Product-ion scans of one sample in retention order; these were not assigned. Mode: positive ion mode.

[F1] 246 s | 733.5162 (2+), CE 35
| m/z | rel. int. |
|---|---|
| 133.0855 | 100 |
| 173.4618 | 72 |
| 177.1111 | 54 |
| 221.1373 | 37 |
| 605.2589 | 32 |
| 689.9641 | 30 |
| 218.4630 | 27 |
| 781.5900 | 26 |
| 344.6082 | 24 |
| 280.6383 | 24 |
| 370.2909 | 23 |
| 160.1078 | 23 |
| 163.7060 | 21 |
| 131.0690 | 20 |
| 194.8164 | 20 |
| 132.1427 | 19 |
| 135.4034 | 17 |

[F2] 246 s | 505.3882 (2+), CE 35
| m/z | rel. int. |
|---|---|
| 133.0853 | 100 |
| 177.1114 | 74 |
| 362.2211 | 48 |
| 173.4602 | 41 |
| 221.1375 | 31 |
| 147.3507 | 27 |
| 503.3036 | 26 |
| 547.3316 | 26 |
| 147.3604 | 25 |
| 147.3714 | 23 |
| 147.3314 | 22 |
| 816.6415 | 21 |
| 648.6588 | 19 |
| 286.7403 | 17 |
| 147.3913 | 17 |
| 228.3408 | 16 |
| 147.3404 | 16 |
| 147.3805 | 16 |
| 168.6379 | 15 |
| 185.9753 | 14 |
| 137.7932 | 14 |
| 132.3194 | 12 |
| 134.0171 | 12 |
| 112.3517 | 11 |

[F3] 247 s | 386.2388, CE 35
| m/z | rel. int. |
|---|---|
| 325.3280 | 100 |
| 125.1395 | 41 |
| 216.0560 | 38 |
| 319.7126 | 38 |
| 133.1058 | 36 |
| 358.7661 | 36 |
| 123.0835 | 36 |
| 93.0151 | 35 |
| 143.8396 | 33 |
| 384.4266 | 33 |
| 76.0448 | 32 |
| 193.8263 | 31 |

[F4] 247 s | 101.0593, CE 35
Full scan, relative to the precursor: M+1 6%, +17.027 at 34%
| m/z | rel. int. |
|---|---|
| 59.0488 | 100 |
| 101.0593 | 22 |

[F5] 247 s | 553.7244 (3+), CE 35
| m/z | rel. int. |
|---|---|
| 160.1074 | 100 |
| 147.3548 | 30 |
| 147.3639 | 29 |
| 371.1019 | 29 |
| 173.4646 | 26 |
| 147.3459 | 26 |
| 147.3741 | 25 |
| 244.9516 | 21 |
| 611.7737 | 21 |
| 562.7511 | 20 |
| 299.0603 | 20 |
| 355.0673 | 19 |
| 275.4034 | 19 |
| 147.3815 | 19 |
| 507.5579 | 19 |
| 173.4574 | 18 |
| 225.5622 | 18 |
| 271.4498 | 18 |
| 536.4566 | 18 |
| 230.6791 | 17 |
| 184.7328 | 16 |
| 155.5867 | 15 |
| 165.7240 | 15 |
| 147.3370 | 13 |

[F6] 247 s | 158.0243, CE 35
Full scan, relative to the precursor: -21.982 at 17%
| m/z | rel. int. |
|---|---|
| 94.0260 | 100 |
| 102.0909 | 98 |

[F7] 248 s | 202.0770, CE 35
| m/z | rel. int. |
|---|---|
| 202.0770 | 100 |
| 63.9448 | 3 |
| 124.8715 | 3 |
| 117.9366 | 3 |
| 72.0806 | 3 |

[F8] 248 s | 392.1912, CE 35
| m/z | rel. int. |
|---|---|
| 392.1903 | 100 |
| 120.0804 | 39 |
| 214.8383 | 19 |
| 307.3225 | 18 |
| 212.9761 | 17 |
| 66.9905 | 17 |
| 338.2844 | 16 |

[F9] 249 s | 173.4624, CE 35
| m/z | rel. int. |
|---|---|
| 173.4596 | 100 |
| 70.0648 | 64 |
| 116.0699 | 45 |
| 72.4678 | 34 |
| 84.2163 | 33 |
| 92.6707 | 32 |
| 70.3939 | 29 |
| 59.2932 | 28 |
| 55.9147 | 27 |

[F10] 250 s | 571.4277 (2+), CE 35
| m/z | rel. int. |
|---|---|
| 133.0852 | 100 |
| 173.4608 | 88 |
| 177.1111 | 46 |
| 221.1380 | 35 |
| 199.1239 | 20 |
| 993.7429 | 20 |
| 243.1497 | 20 |
| 690.3534 | 18 |
| 134.0886 | 16 |
| 230.4195 | 16 |
| 450.9843 | 16 |
| 117.0903 | 15 |
| 535.9758 | 15 |
| 262.8914 | 15 |
| 383.9016 | 15 |
| 201.6794 | 15 |
| 358.7078 | 14 |
| 223.2237 | 14 |
| 242.1050 | 14 |
| 187.0419 | 14 |
| 131.7819 | 14 |
| 155.0251 | 13 |
| 111.3920 | 12 |
| 141.7974 | 11 |
| 112.4682 | 10 |

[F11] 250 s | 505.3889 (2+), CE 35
| m/z | rel. int. |
|---|---|
| 133.0852 | 100 |
| 177.1114 | 48 |
| 362.2218 | 37 |
| 221.1378 | 29 |
| 147.3559 | 25 |
| 173.4604 | 24 |
| 199.1245 | 21 |
| 147.3665 | 21 |
| 147.3477 | 19 |
| 386.9717 | 18 |
| 147.3763 | 18 |
| 267.5728 | 17 |
| 708.7948 | 16 |
| 209.4115 | 14 |
| 252.0327 | 14 |
| 144.5419 | 14 |
| 253.8096 | 14 |
| 147.3855 | 13 |
| 158.2691 | 13 |
| 172.7799 | 12 |
| 147.4134 | 12 |
| 128.7683 | 11 |
| 143.1312 | 11 |
| 147.3274 | 11 |
| 104.9023 | 11 |
| 112.3472 | 10 |
| 101.7898 | 10 |
| 110.2903 | 10 |
| 110.2753 | 9 |

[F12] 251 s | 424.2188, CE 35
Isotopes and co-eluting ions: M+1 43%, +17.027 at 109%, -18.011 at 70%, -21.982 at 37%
| m/z | rel. int. |
|---|---|
| 282.1438 | 100 |
| 197.1276 | 77 |
| 89.0592 | 69 |
| 239.1485 | 67 |
| 133.0853 | 61 |
| 225.1227 | 49 |
| 254.1143 | 31 |
| 271.0652 | 30 |
| 357.7762 | 30 |
| 249.2384 | 29 |
| 169.7991 | 29 |
| 65.9629 | 28 |

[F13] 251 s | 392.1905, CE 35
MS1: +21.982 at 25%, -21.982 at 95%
| m/z | rel. int. |
|---|---|
| 392.1902 | 100 |
| 371.8560 | 13 |
| 238.1162 | 11 |
| 92.9367 | 11 |
| 138.8522 | 11 |
| 261.7721 | 11 |
| 152.9994 | 10 |
| 69.9986 | 10 |

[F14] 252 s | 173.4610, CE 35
| m/z | rel. int. |
|---|---|
| 70.0646 | 100 |
| 75.0515 | 66 |
| 76.0619 | 60 |
| 53.9161 | 56 |

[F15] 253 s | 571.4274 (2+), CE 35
| m/z | rel. int. |
|---|---|
| 173.4619 | 100 |
| 133.0852 | 61 |
| 177.1115 | 29 |
| 341.3420 | 11 |
| 178.1148 | 11 |
| 221.1380 | 11 |
| 221.6391 | 11 |
| 134.0883 | 10 |
| 353.2169 | 10 |
| 290.5971 | 9 |
| 653.4093 | 9 |
| 451.6979 | 9 |
| 478.3929 | 9 |
| 352.5164 | 9 |
| 444.1121 | 8 |
| 130.8139 | 7 |
| 117.0904 | 7 |
| 141.1175 | 7 |
| 129.4119 | 6 |
| 130.9949 | 6 |
| 106.9971 | 6 |
| 122.9088 | 6 |

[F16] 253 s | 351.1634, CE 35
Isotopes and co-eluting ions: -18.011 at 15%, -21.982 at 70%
| m/z | rel. int. |
|---|---|
| 351.1633 | 100 |
| 322.8166 | 8 |
| 250.8307 | 8 |
| 137.0554 | 6 |
| 158.1950 | 6 |
| 92.9511 | 6 |

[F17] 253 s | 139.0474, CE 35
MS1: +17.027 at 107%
| m/z | rel. int. |
|---|---|
| 121.0392 | 100 |
| 123.0912 | 76 |
| 83.0600 | 53 |
| 124.0990 | 51 |
| 127.8779 | 47 |
| 98.9837 | 41 |
| 93.0443 | 39 |
| 74.0415 | 39 |
| 62.0770 | 38 |

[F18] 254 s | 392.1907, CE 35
| m/z | rel. int. |
|---|---|
| 392.1912 | 100 |
| 89.0591 | 35 |
| 136.9237 | 35 |
| 302.6760 | 32 |
| 71.0852 | 32 |
| 209.1015 | 30 |
| 70.9304 | 28 |

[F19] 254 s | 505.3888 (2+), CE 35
| m/z | rel. int. |
|---|---|
| 133.0853 | 100 |
| 177.1113 | 62 |
| 173.4579 | 53 |
| 362.2220 | 39 |
| 173.4670 | 25 |
| 221.1371 | 24 |
| 891.9985 | 20 |
| 1007.3690 | 18 |
| 664.2609 | 17 |
| 404.8406 | 17 |
| 849.1376 | 17 |
| 392.4979 | 17 |
| 351.6976 | 17 |
| 243.1851 | 16 |
| 339.4498 | 15 |
| 208.0813 | 13 |
| 102.0669 | 12 |
| 145.2600 | 12 |
| 101.3710 | 10 |
| 113.6188 | 10 |
| 114.2980 | 10 |

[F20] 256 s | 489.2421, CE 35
| m/z | rel. int. |
|---|---|
| 489.2425 | 100 |
| 133.0855 | 13 |
| 89.0594 | 13 |
| 265.1258 | 8 |
| 73.0280 | 6 |
| 119.9070 | 5 |
| 84.9548 | 5 |
| 470.4835 | 5 |
| 284.3272 | 5 |
| 402.0922 | 4 |
| 74.0282 | 4 |
| 464.9712 | 4 |

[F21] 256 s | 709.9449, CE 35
| m/z | rel. int. |
|---|---|
| 89.0598 | 100 |
| 133.0862 | 44 |
| 664.4587 | 23 |
| 177.1125 | 21 |
| 87.0441 | 19 |
| 496.2709 | 17 |
| 243.1526 | 12 |
| 209.2498 | 12 |
| 161.9907 | 11 |
| 409.1334 | 11 |
| 538.6672 | 11 |
| 662.4861 | 11 |
| 130.8247 | 10 |
| 555.4899 | 10 |
| 133.1343 | 9 |
| 533.5734 | 9 |

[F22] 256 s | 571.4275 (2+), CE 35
| m/z | rel. int. |
|---|---|
| 173.4637 | 100 |
| 133.0853 | 58 |
| 173.4544 | 23 |
| 177.1117 | 22 |
| 428.7632 | 14 |
| 221.1380 | 12 |
| 632.7904 | 12 |
| 803.4417 | 12 |
| 705.1517 | 11 |
| 693.4850 | 11 |
| 1089.8082 | 11 |
| 753.2692 | 10 |
| 1032.8137 | 10 |
| 259.7032 | 10 |
| 227.3570 | 10 |
| 226.0408 | 9 |
| 199.1257 | 9 |
| 158.6991 | 9 |
| 276.6166 | 9 |
| 117.0905 | 8 |
| 158.9793 | 8 |
| 120.2428 | 8 |
| 136.0948 | 7 |
| 115.3569 | 7 |

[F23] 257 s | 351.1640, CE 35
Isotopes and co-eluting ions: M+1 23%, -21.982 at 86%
| m/z | rel. int. |
|---|---|
| 351.1633 | 100 |
| 173.4644 | 27 |
| 273.3517 | 7 |
| 219.2017 | 7 |
| 76.3981 | 7 |
| 88.6466 | 6 |
| 91.7365 | 6 |
| 121.2786 | 6 |
| 258.3258 | 6 |
| 112.4297 | 6 |
| 129.4530 | 6 |
| 67.3475 | 6 |
| 165.4151 | 6 |

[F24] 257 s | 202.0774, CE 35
| m/z | rel. int. |
|---|---|
| 202.0769 | 100 |
| 58.0339 | 3 |
| 187.0363 | 3 |
| 81.9232 | 3 |
| 174.1635 | 3 |
| 152.0803 | 3 |

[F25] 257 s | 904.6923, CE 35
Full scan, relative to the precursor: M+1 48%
| m/z | rel. int. |
|---|---|
| 888.6706 | 100 |
| 133.0855 | 94 |
| 722.2109 | 73 |
| 272.1439 | 65 |
| 573.3913 | 63 |
| 342.8492 | 61 |
| 240.2975 | 60 |
| 132.1143 | 43 |
| 121.1118 | 41 |
| 95.9939 | 37 |

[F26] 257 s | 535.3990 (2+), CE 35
| m/z | rel. int. |
|---|---|
| 133.0852 | 100 |
| 177.1115 | 82 |
| 173.4649 | 74 |
| 173.4563 | 66 |
| 213.1215 | 47 |
| 790.5720 | 41 |
| 637.0426 | 41 |
| 245.3376 | 40 |
| 393.2047 | 37 |
| 411.6923 | 37 |
| 204.1865 | 36 |
| 365.6264 | 33 |
| 242.6804 | 33 |
| 221.9391 | 32 |
| 256.6685 | 32 |
| 139.7316 | 32 |
| 218.1292 | 30 |
| 261.6331 | 30 |
| 234.3663 | 30 |
| 171.7101 | 29 |
| 130.5908 | 28 |
| 139.6186 | 27 |
| 123.6731 | 25 |
| 108.4548 | 25 |
| 150.9529 | 24 |
| 113.4153 | 24 |
| 111.6692 | 24 |
| 135.3857 | 22 |
| 110.2102 | 22 |
| 116.0246 | 20 |
| 110.2759 | 19 |

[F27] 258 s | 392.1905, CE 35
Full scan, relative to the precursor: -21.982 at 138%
| m/z | rel. int. |
|---|---|
| 392.1906 | 100 |
| 149.0229 | 19 |
| 107.1169 | 17 |
| 172.0219 | 16 |
| 245.8610 | 16 |
| 186.7936 | 16 |
| 192.0093 | 15 |
| 277.0391 | 15 |

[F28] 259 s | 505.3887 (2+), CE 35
| m/z | rel. int. |
|---|---|
| 133.0852 | 100 |
| 362.2215 | 50 |
| 177.1114 | 41 |
| 173.4596 | 33 |
| 147.3672 | 30 |
| 221.1365 | 27 |
| 362.7223 | 25 |
| 147.3569 | 24 |
| 496.8729 | 23 |
| 721.6296 | 23 |
| 199.1247 | 21 |
| 547.3328 | 21 |
| 147.3461 | 20 |
| 147.3765 | 19 |
| 722.4761 | 18 |
| 453.6566 | 18 |
| 520.7880 | 17 |
| 368.5366 | 17 |
| 245.7523 | 16 |
| 272.6263 | 16 |
| 147.3859 | 16 |
| 288.2084 | 15 |
| 138.2122 | 15 |
| 846.5902 | 15 |
| 195.8277 | 14 |
| 153.1260 | 14 |
| 182.3714 | 13 |
| 196.2709 | 13 |
| 154.9298 | 13 |
| 152.3343 | 12 |
| 135.1585 | 12 |
| 119.9092 | 12 |
| 131.2003 | 11 |
| 121.3593 | 11 |
| 141.5903 | 11 |
| 121.9568 | 11 |

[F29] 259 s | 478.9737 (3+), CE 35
| m/z | rel. int. |
|---|---|
| 173.4585 | 100 |
| 133.0854 | 30 |
| 173.4678 | 25 |
| 177.1110 | 20 |
| 686.6907 | 16 |
| 1335.1156 | 15 |
| 221.1377 | 14 |
| 699.9567 | 13 |
| 183.1467 | 12 |
| 603.5415 | 12 |
| 436.4513 | 12 |
| 519.0297 | 12 |
| 184.5522 | 12 |
| 212.3563 | 11 |
| 130.6010 | 9 |
| 148.8544 | 9 |
| 132.5789 | 9 |

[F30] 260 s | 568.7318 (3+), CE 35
| m/z | rel. int. |
|---|---|
| 173.4608 | 100 |
| 551.4514 | 18 |
| 177.1110 | 16 |
| 213.4074 | 10 |
| 645.0883 | 10 |
| 210.2676 | 10 |
| 391.4251 | 10 |
| 430.7666 | 10 |
| 765.5593 | 10 |
| 254.5355 | 10 |
| 625.7202 | 10 |
| 501.7284 | 9 |
| 183.3036 | 9 |
| 270.3146 | 9 |
| 219.7095 | 9 |
| 922.2230 | 9 |
| 140.3495 | 7 |

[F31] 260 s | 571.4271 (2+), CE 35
| m/z | rel. int. |
|---|---|
| 173.4630 | 100 |
| 133.0853 | 49 |
| 741.4644 | 15 |
| 1089.5002 | 14 |
| 1009.3569 | 13 |
| 540.9818 | 13 |
| 645.1646 | 13 |
| 221.1377 | 13 |
| 327.0398 | 13 |
| 990.8036 | 12 |
| 152.2039 | 12 |
| 311.5052 | 11 |
| 482.3210 | 11 |
| 188.3378 | 11 |
| 222.3320 | 11 |
| 471.8560 | 11 |
| 212.0844 | 10 |
| 217.9477 | 10 |
| 214.4280 | 10 |
| 199.2223 | 10 |
| 182.2216 | 9 |
| 200.6869 | 9 |
| 120.6862 | 9 |
| 119.8498 | 9 |
| 121.9560 | 9 |
| 148.5719 | 9 |
| 118.7340 | 8 |
| 108.0856 | 8 |
| 107.1515 | 7 |
| 114.5707 | 6 |

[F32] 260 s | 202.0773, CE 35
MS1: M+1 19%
| m/z | rel. int. |
|---|---|
| 202.0770 | 100 |
| 85.9253 | 4 |
| 198.2421 | 4 |
| 53.9518 | 3 |
| 94.9936 | 3 |
| 67.9587 | 3 |

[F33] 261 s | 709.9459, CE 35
| m/z | rel. int. |
|---|---|
| 89.0598 | 100 |
| 133.0862 | 88 |
| 87.0442 | 35 |
| 177.1125 | 32 |
| 221.1394 | 22 |
| 311.6815 | 18 |
| 94.0180 | 18 |
| 526.9219 | 18 |
| 528.2155 | 17 |
| 530.8424 | 17 |
| 526.8809 | 16 |
| 181.1963 | 15 |
| 399.4138 | 14 |
| 185.0728 | 14 |

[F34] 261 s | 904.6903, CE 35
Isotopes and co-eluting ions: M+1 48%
| m/z | rel. int. |
|---|---|
| 133.0853 | 100 |
| 569.1831 | 50 |
| 897.5927 | 49 |
| 541.9596 | 47 |
| 534.2621 | 46 |
| 353.9740 | 44 |
| 109.9227 | 40 |
| 94.1112 | 24 |

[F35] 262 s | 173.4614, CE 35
| m/z | rel. int. |
|---|---|
| 147.3605 | 100 |
| 173.4595 | 84 |
| 147.3500 | 55 |
| 147.3320 | 52 |
| 147.3786 | 51 |
| 147.3414 | 48 |
| 147.3693 | 46 |
| 58.6911 | 44 |
| 147.3866 | 44 |
| 135.6273 | 36 |
| 70.3819 | 36 |
| 87.7696 | 35 |
| 64.3931 | 33 |
| 50.8542 | 32 |
| 70.1770 | 32 |
| 57.2569 | 31 |

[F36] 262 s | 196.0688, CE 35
| m/z | rel. int. |
|---|---|
| 196.0685 | 100 |
| 178.0852 | 37 |
| 151.9481 | 29 |
| 90.0330 | 26 |

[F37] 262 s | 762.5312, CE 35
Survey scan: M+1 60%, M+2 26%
| m/z | rel. int. |
|---|---|
| 100.0864 | 100 |
| 371.8497 | 5 |
| 396.4391 | 5 |
| 675.0776 | 5 |
| 483.5192 | 5 |
| 463.7738 | 5 |
| 547.6956 | 5 |
| 218.8575 | 4 |
| 226.8960 | 4 |
| 155.1335 | 3 |
| 145.0813 | 3 |
| 92.0507 | 2 |

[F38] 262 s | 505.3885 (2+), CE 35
| m/z | rel. int. |
|---|---|
| 173.4592 | 100 |
| 133.0852 | 88 |
| 177.1115 | 54 |
| 362.2212 | 34 |
| 199.1244 | 24 |
| 221.1374 | 19 |
| 862.5774 | 14 |
| 695.3527 | 13 |
| 624.6243 | 13 |
| 355.1685 | 13 |
| 344.7903 | 12 |
| 553.7602 | 12 |
| 458.3951 | 12 |
| 400.9814 | 11 |
| 508.9167 | 11 |
| 529.5739 | 11 |
| 181.7898 | 10 |
| 182.1915 | 10 |
| 100.0864 | 9 |
| 141.5043 | 9 |
| 173.8272 | 9 |
| 137.0364 | 9 |
| 106.3831 | 9 |
| 122.0561 | 8 |
| 119.6686 | 8 |
| 122.0307 | 7 |
| 102.0670 | 7 |
| 103.2150 | 6 |

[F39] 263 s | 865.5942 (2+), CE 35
| m/z | rel. int. |
|---|---|
| 147.3565 | 100 |
| 173.4610 | 79 |
| 147.3645 | 58 |
| 147.3739 | 54 |
| 1587.6260 | 52 |
| 1181.8656 | 52 |
| 377.9125 | 50 |
| 266.5996 | 46 |
| 558.1787 | 43 |
| 147.3895 | 42 |
| 641.4130 | 42 |
| 147.3486 | 42 |
| 545.6975 | 41 |
| 599.7461 | 41 |
| 147.3394 | 41 |
| 177.1113 | 40 |
| 147.3305 | 39 |
| 546.4676 | 39 |
| 536.8042 | 38 |
| 160.6908 | 38 |
| 415.1541 | 37 |
| 261.6193 | 37 |
| 165.0785 | 34 |
| 143.1532 | 34 |
| 147.3826 | 32 |
| 148.8416 | 30 |
| 147.4382 | 30 |

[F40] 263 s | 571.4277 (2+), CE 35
| m/z | rel. int. |
|---|---|
| 133.0853 | 100 |
| 177.1117 | 48 |
| 173.4616 | 34 |
| 221.1375 | 33 |
| 724.4412 | 29 |
| 563.4142 | 21 |
| 333.5492 | 20 |
| 636.3864 | 19 |
| 995.7662 | 19 |
| 638.2075 | 18 |
| 268.8777 | 18 |
| 134.0884 | 17 |
| 218.8149 | 17 |
| 197.4232 | 17 |
| 199.1514 | 16 |
| 224.3365 | 16 |
| 252.9173 | 15 |
| 157.9788 | 14 |
| 176.3981 | 14 |
| 205.2108 | 14 |
| 121.1607 | 14 |
| 148.3614 | 14 |
| 117.0905 | 12 |
| 119.0697 | 12 |
| 146.9073 | 12 |
| 133.7658 | 11 |
| 120.7899 | 11 |
| 127.3704 | 11 |
| 107.1611 | 11 |

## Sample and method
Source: Homo sapiens
Instrument: Obitrap ID-X Tribrid
Clinical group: deceased body donor
Method: HILIC, positive ESI, metabolomics
Time: 790 days post-mortem
Decomposition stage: Skeletonised
Material: tibial bone
Title: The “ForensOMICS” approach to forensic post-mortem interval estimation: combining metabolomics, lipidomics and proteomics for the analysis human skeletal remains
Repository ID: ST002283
